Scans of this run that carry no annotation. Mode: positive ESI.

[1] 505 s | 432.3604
81.074 Th / 6; 93.068 Th / 5;
98.983 Th / 100; 111.077 Th / 5;
116.994 Th / 7; 123.113 Th / 5;
151.071 Th / 9; 152.083 Th / 5;
160.083 Th / 5; 164.056 Th / 5;
164.081 Th / 12; 167.061 Th / 5;
175.069 Th / 5; 187.075 Th / 5;
189.093 Th / 15; 190.100 Th / 5;
190.893 Th / 5; 191.106 Th / 68;
192.109 Th / 7; 193.085 Th / 5;
203.101 Th / 18; 205.128 Th / 7;
213.004 Th / 5; 217.131 Th / 6;
232.997 Th / 6; 272.206 Th / 5;
278.284 Th / 6; 281.063 Th / 6;
325.289 Th / 7; 326.310 Th / 8;
362.265 Th / 5; 373.310 Th / 6;
392.271 Th / 6; 414.355 Th / 16;
415.346 Th / 7; 432.360 Th / 91

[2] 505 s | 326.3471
84.081 Th / 8; 174.981 Th / 6;
186.225 Th / 15; 266.289 Th / 6;
274.258 Th / 6; 284.296 Th / 100;
285.301 Th / 21; 286.299 Th / 22;
289.182 Th / 5; 324.329 Th / 6;
326.344 Th / 92

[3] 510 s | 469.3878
85.101 Th / 1; 89.060 Th / 2;
114.062 Th / 1; 123.118 Th / 1;
126.023 Th / 1; 127.031 Th / 1;
133.087 Th / 1; 149.090 Th / 1;
187.147 Th / 1; 193.194 Th / 1;
205.156 Th / 1; 213.008 Th / 1;
221.139 Th / 1; 229.194 Th / 1;
240.149 Th / 1; 250.251 Th / 1;
251.046 Th / 1; 253.196 Th / 1;
304.158 Th / 1; 311.299 Th / 1;
311.823 Th / 1; 337.241 Th / 1;
341.280 Th / 1; 357.755 Th / 1;
363.319 Th / 1; 382.260 Th / 1;
395.226 Th / 1; 427.395 Th / 1;
439.208 Th / 1; 451.447 Th / 1;
466.082 Th / 1; 466.293 Th / 2;
466.521 Th / 2; 467.336 Th / 16;
467.497 Th / 1; 469.386 Th / 100

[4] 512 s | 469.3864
121.102 Th / 2; 126.024 Th / 2;
171.118 Th / 2; 185.150 Th / 2;
253.967 Th / 2; 284.022 Th / 2;
311.312 Th / 2; 335.109 Th / 1;
339.193 Th / 1; 341.281 Th / 2;
347.219 Th / 1; 370.302 Th / 1;
421.351 Th / 2; 438.242 Th / 1;
448.895 Th / 1; 449.333 Th / 1;
451.430 Th / 2; 466.309 Th / 3;
466.498 Th / 2; 466.534 Th / 1;
467.338 Th / 12; 467.447 Th / 2;
467.509 Th / 1; 467.548 Th / 2;
469.388 Th / 100

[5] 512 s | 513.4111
99.080 Th / 4; 135.097 Th / 3;
137.127 Th / 2; 147.123 Th / 4;
157.105 Th / 3; 166.124 Th / 3;
202.129 Th / 2; 283.173 Th / 2;
283.253 Th / 3; 312.282 Th / 4;
319.332 Th / 3; 320.011 Th / 2;
332.030 Th / 2; 349.076 Th / 3;
392.961 Th / 5; 423.822 Th / 3;
461.079 Th / 3; 469.342 Th / 2;
483.406 Th / 3; 507.605 Th / 2;
510.563 Th / 2; 511.367 Th / 26;
513.415 Th / 100

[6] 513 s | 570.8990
81.030 Th / 21; 87.044 Th / 10;
95.081 Th / 7; 99.118 Th / 9;
115.111 Th / 26; 142.102 Th / 7;
163.112 Th / 9; 163.151 Th / 14;
166.124 Th / 8; 171.113 Th / 8;
176.121 Th / 8; 177.165 Th / 8;
178.097 Th / 8; 185.132 Th / 8;
191.123 Th / 7; 200.120 Th / 8;
202.945 Th / 8; 203.167 Th / 11;
204.130 Th / 7; 217.194 Th / 10;
227.201 Th / 14; 229.138 Th / 8;
231.198 Th / 8; 240.888 Th / 7;
261.200 Th / 9; 268.181 Th / 7;
270.236 Th / 11; 272.193 Th / 8;
313.202 Th / 10; 330.245 Th / 8;
359.277 Th / 12; 359.804 Th / 8;
367.340 Th / 7; 568.575 Th / 17;
569.315 Th / 9; 569.398 Th / 100

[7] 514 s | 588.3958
81.071 Th / 12; 87.041 Th / 7;
117.071 Th / 10; 117.090 Th / 15;
127.152 Th / 7; 132.071 Th / 8;
138.140 Th / 9; 175.131 Th / 16;
177.110 Th / 7; 183.177 Th / 11;
185.116 Th / 7; 193.186 Th / 7;
199.171 Th / 8; 227.199 Th / 100;
228.201 Th / 8; 252.265 Th / 9;
271.139 Th / 9; 272.234 Th / 9;
305.247 Th / 15; 308.691 Th / 10;
310.306 Th / 7; 311.302 Th / 8;
317.319 Th / 8; 345.347 Th / 9;
405.387 Th / 9; 469.406 Th / 8;
476.454 Th / 7; 515.244 Th / 8;
525.415 Th / 8; 526.403 Th / 7;
558.008 Th / 13; 567.520 Th / 7;
585.432 Th / 23; 586.052 Th / 11;
586.407 Th / 23; 588.389 Th / 81

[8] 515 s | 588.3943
81.031 Th / 5; 87.042 Th / 10;
89.059 Th / 4; 97.101 Th / 7;
108.088 Th / 7; 109.109 Th / 5;
116.112 Th / 5; 130.084 Th / 6;
133.086 Th / 8; 157.104 Th / 5;
175.090 Th / 5; 175.125 Th / 4;
177.111 Th / 15; 227.201 Th / 100;
228.200 Th / 10; 233.183 Th / 5;
235.159 Th / 5; 246.149 Th / 6;
312.284 Th / 6; 322.285 Th / 6;
325.290 Th / 7; 340.207 Th / 4;
345.355 Th / 8; 348.881 Th / 7;
406.028 Th / 5; 421.176 Th / 6;
465.383 Th / 8; 558.017 Th / 13;
581.042 Th / 5; 585.264 Th / 5;
585.380 Th / 8; 585.428 Th / 6;
585.504 Th / 6; 586.045 Th / 6;
586.403 Th / 6; 588.387 Th / 70

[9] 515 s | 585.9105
81.030 Th / 7; 81.070 Th / 8;
85.099 Th / 7; 87.063 Th / 7;
97.099 Th / 8; 101.059 Th / 14;
172.027 Th / 7; 180.177 Th / 6;
186.142 Th / 7; 206.139 Th / 8;
227.200 Th / 100; 228.208 Th / 22;
249.806 Th / 8; 252.208 Th / 7;
261.207 Th / 8; 267.937 Th / 6;
293.222 Th / 6; 295.171 Th / 13;
303.695 Th / 8; 331.953 Th / 6;
345.352 Th / 7; 383.332 Th / 6;
455.984 Th / 7; 466.410 Th / 7;
486.401 Th / 7; 528.391 Th / 15;
558.020 Th / 7; 559.019 Th / 18;
574.852 Th / 6; 582.401 Th / 9;
582.581 Th / 16; 583.410 Th / 12;
583.468 Th / 7; 583.503 Th / 7;
583.916 Th / 11; 585.911 Th / 23

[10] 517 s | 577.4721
81.054 Th / 4; 83.089 Th / 4;
89.059 Th / 6; 96.091 Th / 4;
117.092 Th / 4; 131.067 Th / 4;
133.089 Th / 4; 145.095 Th / 5;
159.118 Th / 5; 165.164 Th / 4;
173.123 Th / 5; 175.150 Th / 6;
227.201 Th / 30; 229.139 Th / 5;
247.172 Th / 4; 257.169 Th / 4;
275.205 Th / 5; 289.216 Th / 6;
334.239 Th / 10; 339.327 Th / 100;
340.330 Th / 19; 352.245 Th / 6;
354.280 Th / 4; 391.354 Th / 5;
403.369 Th / 4; 405.375 Th / 6;
428.197 Th / 5; 557.461 Th / 8;
558.462 Th / 5; 559.480 Th / 11;
560.483 Th / 7; 561.444 Th / 7;
561.482 Th / 7; 575.372 Th / 4;
575.431 Th / 15; 575.508 Th / 7

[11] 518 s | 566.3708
88.081 Th / 5; 117.055 Th / 5;
137.099 Th / 5; 144.104 Th / 7;
157.119 Th / 8; 175.069 Th / 5;
175.105 Th / 6; 199.172 Th / 5;
227.200 Th / 47; 228.203 Th / 9;
229.948 Th / 5; 255.230 Th / 7;
265.246 Th / 10; 271.221 Th / 5;
281.292 Th / 8; 282.280 Th / 17;
283.273 Th / 9; 284.259 Th / 4;
284.289 Th / 4; 299.322 Th / 7;
301.689 Th / 6; 310.302 Th / 10;
311.308 Th / 13; 312.316 Th / 6;
319.155 Th / 5; 323.252 Th / 4;
327.339 Th / 8; 407.324 Th / 5;
501.168 Th / 4; 547.212 Th / 4;
563.899 Th / 12; 564.376 Th / 12;
564.454 Th / 5; 566.374 Th / 100

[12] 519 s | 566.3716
87.045 Th / 4; 98.077 Th / 5;
135.115 Th / 3; 157.112 Th / 5;
177.103 Th / 4; 184.172 Th / 6;
185.157 Th / 4; 195.152 Th / 6;
195.176 Th / 6; 199.170 Th / 4;
227.201 Th / 22; 235.209 Th / 5;
247.246 Th / 4; 251.187 Th / 4;
255.230 Th / 7; 281.295 Th / 10;
282.276 Th / 15; 283.177 Th / 4;
299.306 Th / 8; 309.321 Th / 6;
310.311 Th / 27; 323.717 Th / 5;
327.289 Th / 3; 327.335 Th / 6;
347.198 Th / 3; 369.268 Th / 3;
398.118 Th / 4; 410.340 Th / 3;
513.138 Th / 3; 517.428 Th / 4;
534.567 Th / 3; 545.496 Th / 6;
563.387 Th / 5; 563.893 Th / 4;
564.395 Th / 13; 566.371 Th / 100

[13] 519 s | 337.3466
81.071 Th / 5; 85.102 Th / 8;
86.096 Th / 8; 95.083 Th / 18;
97.105 Th / 7; 99.080 Th / 7;
107.084 Th / 8; 109.103 Th / 11;
111.122 Th / 6; 137.132 Th / 5;
153.113 Th / 11; 155.186 Th / 16;
177.111 Th / 6; 207.947 Th / 8;
225.975 Th / 12; 226.215 Th / 7;
285.281 Th / 11; 295.186 Th / 5;
296.291 Th / 8; 319.335 Th / 8;
337.345 Th / 100

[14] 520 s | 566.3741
80.056 Th / 8; 83.083 Th / 9;
85.068 Th / 8; 87.045 Th / 5;
111.119 Th / 6; 117.094 Th / 9;
157.120 Th / 8; 159.136 Th / 10;
165.087 Th / 6; 171.131 Th / 6;
195.148 Th / 9; 199.171 Th / 6;
216.163 Th / 6; 227.200 Th / 31;
228.211 Th / 9; 229.094 Th / 6;
272.156 Th / 5; 281.300 Th / 9;
282.280 Th / 17; 284.266 Th / 11;
297.323 Th / 8; 300.307 Th / 5;
309.322 Th / 10; 310.310 Th / 18;
311.312 Th / 6; 325.301 Th / 8;
391.348 Th / 6; 446.385 Th / 7;
543.378 Th / 6; 548.384 Th / 6;
549.611 Th / 5; 563.360 Th / 11;
563.408 Th / 6; 563.823 Th / 8;
563.893 Th / 15; 566.374 Th / 100

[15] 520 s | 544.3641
110.070 Th / 9; 115.077 Th / 8;
117.090 Th / 21; 155.151 Th / 16;
173.157 Th / 9; 183.176 Th / 15;
199.157 Th / 9; 211.124 Th / 9;
219.117 Th / 7; 227.200 Th / 100;
228.204 Th / 15; 257.229 Th / 7;
292.221 Th / 9; 312.319 Th / 11;
353.303 Th / 8; 361.157 Th / 10;
393.164 Th / 7; 423.113 Th / 7;
439.285 Th / 10; 467.345 Th / 12;
525.461 Th / 8; 541.354 Th / 11;
541.545 Th / 17; 541.902 Th / 11;
544.360 Th / 76

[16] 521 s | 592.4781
83.084 Th / 5; 87.043 Th / 12;
95.087 Th / 11; 115.112 Th / 21;
117.090 Th / 27; 159.057 Th / 4;
165.069 Th / 6; 171.135 Th / 25;
173.152 Th / 6; 175.129 Th / 6;
177.146 Th / 5; 199.169 Th / 62;
200.168 Th / 12; 227.201 Th / 100;
228.203 Th / 13; 229.152 Th / 4;
233.173 Th / 23; 255.232 Th / 14;
256.236 Th / 9; 260.181 Th / 4;
299.052 Th / 4; 310.312 Th / 24;
311.294 Th / 7; 312.295 Th / 8;
321.931 Th / 6; 327.341 Th / 10;
334.244 Th / 9; 348.257 Th / 4;
352.252 Th / 5; 416.323 Th / 5;
417.323 Th / 6; 541.394 Th / 4;
542.888 Th / 4; 590.376 Th / 13;
590.483 Th / 6; 592.480 Th / 59

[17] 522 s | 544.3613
77.060 Th / 9; 81.068 Th / 7;
115.073 Th / 6; 117.092 Th / 9;
125.128 Th / 6; 135.114 Th / 6;
157.102 Th / 9; 174.180 Th / 10;
179.169 Th / 5; 203.122 Th / 7;
215.127 Th / 13; 227.199 Th / 34;
228.199 Th / 6; 228.232 Th / 7;
248.185 Th / 15; 268.265 Th / 7;
269.984 Th / 6; 329.181 Th / 14;
363.778 Th / 5; 393.284 Th / 6;
448.860 Th / 7; 502.426 Th / 5;
530.481 Th / 6; 541.500 Th / 6;
542.406 Th / 5; 544.360 Th / 100

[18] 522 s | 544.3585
81.032 Th / 11; 117.056 Th / 17;
117.090 Th / 16; 145.099 Th / 8;
146.106 Th / 8; 171.129 Th / 22;
183.172 Th / 15; 187.111 Th / 12;
191.911 Th / 8; 193.114 Th / 9;
200.175 Th / 9; 227.199 Th / 40;
240.891 Th / 15; 261.052 Th / 9;
277.219 Th / 8; 314.278 Th / 9;
322.206 Th / 11; 329.207 Th / 6;
374.167 Th / 9; 409.275 Th / 11;
439.362 Th / 7; 447.308 Th / 8;
467.303 Th / 9; 494.005 Th / 8;
506.320 Th / 6; 540.881 Th / 11;
541.542 Th / 16; 542.377 Th / 6;
542.523 Th / 6; 544.358 Th / 100

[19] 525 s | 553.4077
80.946 Th / 1; 87.043 Th / 1;
97.103 Th / 1; 99.119 Th / 1;
111.114 Th / 1; 117.089 Th / 1;
127.142 Th / 1; 133.081 Th / 1;
175.126 Th / 1; 195.110 Th / 1;
203.122 Th / 1; 227.199 Th / 1;
229.109 Th / 1; 281.299 Th / 1;
291.233 Th / 1; 299.284 Th / 1;
313.282 Th / 3; 327.210 Th / 1;
411.733 Th / 1; 433.359 Th / 1;
463.306 Th / 1; 472.380 Th / 1;
494.458 Th / 1; 496.667 Th / 1;
512.288 Th / 1; 516.450 Th / 1;
519.462 Th / 1; 533.373 Th / 1;
535.698 Th / 1; 550.209 Th / 1;
550.470 Th / 2; 550.649 Th / 1;
551.363 Th / 2; 551.421 Th / 2;
551.510 Th / 1; 553.409 Th / 100

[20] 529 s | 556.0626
125.128 Th / 5; 135.100 Th / 4;
137.969 Th / 4; 139.080 Th / 5;
157.127 Th / 5; 171.140 Th / 4;
186.124 Th / 5; 221.226 Th / 3;
227.175 Th / 4; 227.196 Th / 4;
228.201 Th / 5; 261.172 Th / 8;
283.281 Th / 4; 315.237 Th / 4;
327.192 Th / 5; 329.282 Th / 5;
332.216 Th / 6; 355.260 Th / 4;
357.276 Th / 8; 375.327 Th / 6;
378.010 Th / 4; 383.291 Th / 6;
387.234 Th / 3; 387.273 Th / 4;
399.249 Th / 6; 469.326 Th / 3;
516.169 Th / 5; 539.461 Th / 6;
553.248 Th / 6; 553.343 Th / 7;
553.408 Th / 100; 554.074 Th / 4;
554.275 Th / 6; 554.361 Th / 17;
554.417 Th / 67; 554.512 Th / 4

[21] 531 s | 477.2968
85.029 Th / 3; 98.984 Th / 100;
99.114 Th / 3; 114.050 Th / 3;
116.993 Th / 8; 253.038 Th / 5;
267.170 Th / 10; 366.171 Th / 6;
421.230 Th / 5; 435.362 Th / 16;
436.365 Th / 7; 474.300 Th / 4;
477.296 Th / 3

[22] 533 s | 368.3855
81.070 Th / 6; 86.101 Th / 9;
154.133 Th / 4; 172.170 Th / 4;
187.146 Th / 5; 195.103 Th / 5;
257.178 Th / 7; 266.992 Th / 5;
293.274 Th / 7; 298.283 Th / 6;
366.344 Th / 5; 366.372 Th / 5;
366.426 Th / 8; 368.389 Th / 100

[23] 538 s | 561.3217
107.086 Th / 4; 151.151 Th / 3;
168.077 Th / 4; 186.124 Th / 4;
205.158 Th / 3; 223.162 Th / 3;
244.165 Th / 3; 281.290 Th / 14;
282.277 Th / 98; 283.283 Th / 12;
293.226 Th / 4; 299.301 Th / 23;
307.263 Th / 3; 309.329 Th / 12;
310.311 Th / 100; 327.339 Th / 18;
426.350 Th / 4; 495.477 Th / 3;
515.330 Th / 5; 541.463 Th / 3;
544.478 Th / 4; 559.374 Th / 30;
559.436 Th / 6; 559.473 Th / 9;
561.322 Th / 30

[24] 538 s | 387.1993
83.085 Th / 8; 93.070 Th / 9;
137.137 Th / 9; 161.128 Th / 7;
191.141 Th / 6; 205.184 Th / 8;
215.148 Th / 6; 283.150 Th / 6;
285.013 Th / 7; 285.154 Th / 5;
315.281 Th / 7; 340.351 Th / 14;
368.176 Th / 10; 369.387 Th / 6;
385.261 Th / 11; 385.287 Th / 12;
385.333 Th / 15; 387.196 Th / 100

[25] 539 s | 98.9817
80.973 Th / 12; 98.985 Th / 100

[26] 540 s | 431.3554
85.101 Th / 4; 98.984 Th / 100;
109.107 Th / 4; 116.996 Th / 8;
141.057 Th / 4; 153.164 Th / 3;
165.060 Th / 3; 167.071 Th / 10;
331.263 Th / 4; 383.787 Th / 3;
429.297 Th / 4; 429.368 Th / 4;
431.354 Th / 14

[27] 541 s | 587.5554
87.045 Th / 39; 103.074 Th / 46;
117.087 Th / 66; 137.102 Th / 51;
145.088 Th / 49; 156.016 Th / 56;
171.135 Th / 48; 173.134 Th / 49;
176.098 Th / 54; 187.142 Th / 54;
197.114 Th / 41; 233.175 Th / 100;
241.945 Th / 46; 248.163 Th / 56;
255.248 Th / 77; 265.949 Th / 39;
282.254 Th / 51; 349.389 Th / 66;
353.247 Th / 48; 354.205 Th / 62;
364.790 Th / 38; 371.226 Th / 41;
390.255 Th / 39; 393.966 Th / 62;
404.295 Th / 44; 413.972 Th / 46;
443.257 Th / 38; 455.979 Th / 75;
475.287 Th / 52; 503.406 Th / 43;
531.239 Th / 64; 558.013 Th / 49;
584.494 Th / 57; 585.383 Th / 82;
585.467 Th / 64; 585.516 Th / 62

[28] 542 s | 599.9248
81.072 Th / 23; 87.042 Th / 93;
93.028 Th / 16; 115.111 Th / 20;
117.091 Th / 35; 133.084 Th / 23;
137.137 Th / 19; 154.108 Th / 27;
162.970 Th / 26; 167.099 Th / 19;
197.008 Th / 33; 199.162 Th / 27;
225.167 Th / 27; 227.199 Th / 56;
228.203 Th / 61; 233.003 Th / 22;
233.235 Th / 34; 255.231 Th / 100;
256.229 Th / 18; 281.287 Th / 24;
327.197 Th / 16; 330.321 Th / 16;
343.142 Th / 22; 357.326 Th / 19;
370.230 Th / 18; 433.303 Th / 16;
441.343 Th / 16; 460.339 Th / 20;
471.314 Th / 19; 471.745 Th / 22;
571.332 Th / 16; 581.430 Th / 20;
596.494 Th / 22; 597.294 Th / 18;
597.510 Th / 22; 599.931 Th / 28

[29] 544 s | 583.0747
81.029 Th / 19; 115.078 Th / 7;
117.089 Th / 20; 141.123 Th / 8;
156.096 Th / 9; 157.099 Th / 8;
175.130 Th / 13; 186.123 Th / 14;
199.171 Th / 8; 215.145 Th / 14;
227.195 Th / 10; 233.178 Th / 13;
249.249 Th / 8; 255.236 Th / 10;
282.191 Th / 7; 282.284 Th / 13;
283.270 Th / 12; 296.262 Th / 11;
301.327 Th / 9; 310.301 Th / 8;
331.232 Th / 9; 366.256 Th / 8;
412.272 Th / 7; 429.261 Th / 9;
455.993 Th / 8; 505.324 Th / 7;
514.875 Th / 8; 558.009 Th / 20;
562.498 Th / 10; 567.253 Th / 8;
580.388 Th / 100; 580.573 Th / 8;
580.890 Th / 93; 581.377 Th / 17;
581.508 Th / 7; 581.540 Th / 9

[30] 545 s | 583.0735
117.090 Th / 21; 125.009 Th / 5;
159.140 Th / 5; 175.134 Th / 9;
186.122 Th / 17; 187.127 Th / 6;
198.909 Th / 5; 201.166 Th / 5;
215.145 Th / 6; 224.964 Th / 7;
249.165 Th / 5; 274.185 Th / 6;
282.276 Th / 13; 296.278 Th / 6;
296.308 Th / 6; 310.316 Th / 11;
311.301 Th / 10; 356.231 Th / 6;
432.348 Th / 5; 500.227 Th / 5;
579.803 Th / 6; 580.390 Th / 100;
580.889 Th / 62; 581.379 Th / 18;
581.568 Th / 7

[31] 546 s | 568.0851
117.090 Th / 8; 281.296 Th / 11;
282.279 Th / 100; 283.281 Th / 15;
299.307 Th / 17; 300.308 Th / 5;
309.326 Th / 11; 310.310 Th / 99;
311.315 Th / 17; 312.316 Th / 4;
327.334 Th / 17; 328.339 Th / 4;
565.568 Th / 48; 566.570 Th / 27

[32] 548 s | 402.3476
108.053 Th / 4; 112.126 Th / 6;
133.066 Th / 4; 133.089 Th / 4;
136.048 Th / 10; 137.058 Th / 26;
138.064 Th / 9; 149.060 Th / 9;
149.098 Th / 5; 150.064 Th / 9;
177.090 Th / 6; 192.109 Th / 6;
312.110 Th / 5; 312.184 Th / 4;
327.193 Th / 3; 400.217 Th / 3;
400.315 Th / 3; 402.350 Th / 100

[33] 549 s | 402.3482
89.059 Th / 3; 121.066 Th / 3;
124.048 Th / 2; 136.050 Th / 17;
137.059 Th / 17; 138.066 Th / 8;
139.070 Th / 3; 149.033 Th / 3;
149.058 Th / 3; 150.071 Th / 2;
151.070 Th / 3; 151.153 Th / 3;
159.081 Th / 2; 163.075 Th / 10;
175.072 Th / 2; 177.090 Th / 14;
178.092 Th / 5; 183.075 Th / 3;
185.077 Th / 3; 191.108 Th / 4;
192.097 Th / 2; 281.180 Th / 2;
299.159 Th / 2; 300.986 Th / 3;
383.339 Th / 3; 396.479 Th / 2;
399.367 Th / 2; 400.281 Th / 2;
400.319 Th / 4; 402.349 Th / 100

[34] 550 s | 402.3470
121.062 Th / 4; 123.046 Th / 4;
127.143 Th / 4; 136.052 Th / 13;
137.059 Th / 23; 138.066 Th / 20;
141.068 Th / 3; 150.066 Th / 5;
177.092 Th / 18; 191.101 Th / 4;
192.118 Th / 6; 205.124 Th / 6;
208.214 Th / 3; 233.047 Th / 3;
255.128 Th / 3; 326.223 Th / 5;
337.194 Th / 3; 364.276 Th / 3;
366.041 Th / 3; 374.312 Th / 4;
400.258 Th / 8; 400.306 Th / 11;
400.357 Th / 4; 402.350 Th / 100

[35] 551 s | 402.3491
111.114 Th / 9; 113.153 Th / 8;
121.066 Th / 12; 123.042 Th / 7;
133.080 Th / 6; 136.053 Th / 26;
137.059 Th / 56; 138.067 Th / 20;
149.061 Th / 6; 150.061 Th / 6;
163.081 Th / 9; 177.093 Th / 43;
179.953 Th / 7; 188.153 Th / 6;
191.107 Th / 6; 192.116 Th / 6;
206.132 Th / 7; 222.158 Th / 6;
238.172 Th / 6; 359.174 Th / 5;
397.916 Th / 12; 400.303 Th / 18;
402.348 Th / 100

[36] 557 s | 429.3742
81.071 Th / 5; 111.115 Th / 4;
123.076 Th / 5; 137.057 Th / 4;
137.101 Th / 4; 139.146 Th / 12;
149.094 Th / 10; 163.110 Th / 14;
165.057 Th / 4; 165.092 Th / 62;
165.158 Th / 4; 167.064 Th / 5;
167.092 Th / 4; 175.079 Th / 5;
175.113 Th / 4; 177.094 Th / 10;
177.120 Th / 6; 190.094 Th / 4;
191.109 Th / 6; 203.129 Th / 4;
205.124 Th / 16; 207.101 Th / 6;
207.191 Th / 4; 210.198 Th / 4;
258.883 Th / 4; 259.162 Th / 5;
274.224 Th / 4; 275.205 Th / 8;
277.177 Th / 4; 289.218 Th / 5;
303.235 Th / 4; 344.043 Th / 4;
402.355 Th / 5; 413.343 Th / 7;
427.304 Th / 45; 429.376 Th / 100

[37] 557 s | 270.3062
85.099 Th / 100; 86.102 Th / 69;
179.171 Th / 90; 186.176 Th / 79;
252.175 Th / 83; 268.266 Th / 72

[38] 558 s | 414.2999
79.052 Th / 6; 119.084 Th / 5;
147.117 Th / 8; 149.031 Th / 7;
151.072 Th / 7; 155.142 Th / 6;
158.075 Th / 14; 162.132 Th / 8;
173.133 Th / 6; 175.145 Th / 5;
201.161 Th / 14; 209.116 Th / 7;
211.143 Th / 6; 216.184 Th / 6;
219.133 Th / 6; 233.229 Th / 5;
234.227 Th / 5; 244.175 Th / 6;
253.128 Th / 6; 258.120 Th / 5;
264.156 Th / 7; 265.196 Th / 8;
278.157 Th / 5; 282.159 Th / 6;
283.258 Th / 5; 288.198 Th / 8;
295.205 Th / 5; 308.217 Th / 5;
339.219 Th / 5; 339.270 Th / 15;
352.192 Th / 7; 353.171 Th / 6;
357.222 Th / 5; 357.266 Th / 6;
371.248 Th / 9; 414.303 Th / 100

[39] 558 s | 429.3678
91.877 Th / 14; 111.045 Th / 15;
133.083 Th / 10; 135.082 Th / 8;
139.072 Th / 12; 141.161 Th / 13;
149.064 Th / 9; 149.096 Th / 11;
151.073 Th / 10; 159.118 Th / 14;
161.064 Th / 9; 163.068 Th / 10;
164.046 Th / 8; 164.114 Th / 7;
165.089 Th / 87; 167.070 Th / 23;
175.114 Th / 10; 176.081 Th / 12;
177.089 Th / 34; 191.110 Th / 10;
193.014 Th / 9; 193.124 Th / 8;
201.127 Th / 11; 207.083 Th / 8;
217.162 Th / 11; 257.736 Th / 13;
261.181 Th / 8; 289.218 Th / 13;
305.208 Th / 14; 315.245 Th / 10;
324.047 Th / 10; 345.278 Th / 14;
361.267 Th / 8; 382.330 Th / 10;
383.378 Th / 8; 427.303 Th / 100

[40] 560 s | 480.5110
87.043 Th / 19; 98.985 Th / 7;
118.995 Th / 6; 167.071 Th / 4;
186.131 Th / 5; 198.165 Th / 5;
209.219 Th / 5; 227.224 Th / 7;
228.232 Th / 6; 229.235 Th / 5;
256.260 Th / 8; 256.301 Th / 6;
257.266 Th / 4; 283.931 Th / 4;
382.371 Th / 6; 436.364 Th / 5;
461.232 Th / 3; 478.506 Th / 6;
480.516 Th / 100

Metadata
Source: Homo sapiens
Acquired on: maXis
Study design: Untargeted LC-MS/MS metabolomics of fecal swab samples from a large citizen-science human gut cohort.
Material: feces
Clinical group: unhealthy (not otherwise specified)
Extract: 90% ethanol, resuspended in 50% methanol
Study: AmericanGut3K dataset
Keywords: Fecal
